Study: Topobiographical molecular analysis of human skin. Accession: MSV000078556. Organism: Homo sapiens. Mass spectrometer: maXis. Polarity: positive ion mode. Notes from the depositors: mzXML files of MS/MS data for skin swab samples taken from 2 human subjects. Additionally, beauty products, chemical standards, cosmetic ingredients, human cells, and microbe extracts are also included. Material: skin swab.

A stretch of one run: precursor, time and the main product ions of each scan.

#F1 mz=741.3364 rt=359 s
S [> 25 %]: 117.0890; 131.0695; 157.1232; 168.1072; 175.1318; 177.1121; 220.1292; 243.1503; 245.1385; 347.1631; 415.2420; 738.4098; 739.3938; 739.4929

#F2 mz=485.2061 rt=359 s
S [> 25 %]: 142.1160; 155.0690; 165.0951; 197.1301; 199.0886; 214.1761; 233.1932; 287.1526; 293.1808; 299.1963; 316.1356; 327.1926; 359.8386; 444.1875

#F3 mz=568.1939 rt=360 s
S [> 25 %]: 105.0316; 149.0577; 193.0826; 341.0995 | M [5–25 %]: 106.0365; 133.0833; 150.0604; 177.1113; 194.0871; 275.1192; 342.1034; 343.1065 | W [≤ 5 %]: 254.1398; 387.2545

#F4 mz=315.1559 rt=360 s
S [> 25 %]: 105.0319; 149.0577; 177.0891 | M [5–25 %]: 115.0739; 150.0611; 178.0903; 313.1591 | W [≤ 5 %]: 123.1159; 133.0641; 137.1380; 139.0069; 159.0290; 176.0084; 177.0253

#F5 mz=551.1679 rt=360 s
S [> 25 %]: 149.0569; 193.0835 | M [5–25 %]: 102.0635; 105.0316; 106.0369; 111.0723; 139.0749; 150.0625; 177.0925; 194.0849; 261.1078; 527.4913; 539.3242; 549.3226

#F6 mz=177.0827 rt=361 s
S [> 25 %]: 105.0323 | M [5–25 %]: 106.0341; 123.0419; 129.0211 | W [≤ 5 %]: 96.9578; 96.9950; 124.0451; 147.0291; 151.0231; 165.0383

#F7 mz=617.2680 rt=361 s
S [> 25 %]: 321.1066; 615.2753 | M [5–25 %]: 105.0311; 133.0825; 168.1027; 177.0897; 221.1339; 317.2103; 322.1117 | W [≤ 5 %]: 117.0890; 124.0785; 175.1307; 199.1244; 299.1265

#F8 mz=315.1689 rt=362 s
S [> 25 %]: 177.0892 | M [5–25 %]: 105.0315; 149.0577; 178.0921 | W [≤ 5 %]: 106.0351; 111.0416; 123.0414; 129.0493; 179.0913; 313.1600; 315.1720

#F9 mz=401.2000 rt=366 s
S [> 25 %]: 201.1106 | M [5–25 %]: 101.0579; 111.0423; 129.0523; 145.1192; 163.0747; 165.0898; 183.0995; 202.1149; 255.1587; 273.1658; 274.1694 | W [≤ 5 %]: 95.0837; 256.1637

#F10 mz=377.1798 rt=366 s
S [> 25 %]: 105.0313; 177.0893 | M [5–25 %]: 106.0356; 111.0428; 123.0432; 129.0546; 178.0931; 183.1000; 195.0982; 201.1082; 235.0664; 249.1852; 255.1587; 375.2294

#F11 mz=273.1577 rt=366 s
S [> 25 %]: 111.0424; 129.0536; 183.0999; 201.1100 | M [5–25 %]: 101.0615; 137.0985; 139.0070; 142.0734; 147.0618; 184.1047; 202.1092

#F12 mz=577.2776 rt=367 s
S [> 25 %]: 105.0321; 177.0888 | M [5–25 %]: 111.0430; 132.1141; 135.0438; 155.0986; 178.0941; 201.1131; 255.1553; 256.1598; 317.1270; 377.1963; 378.2022; 406.6870
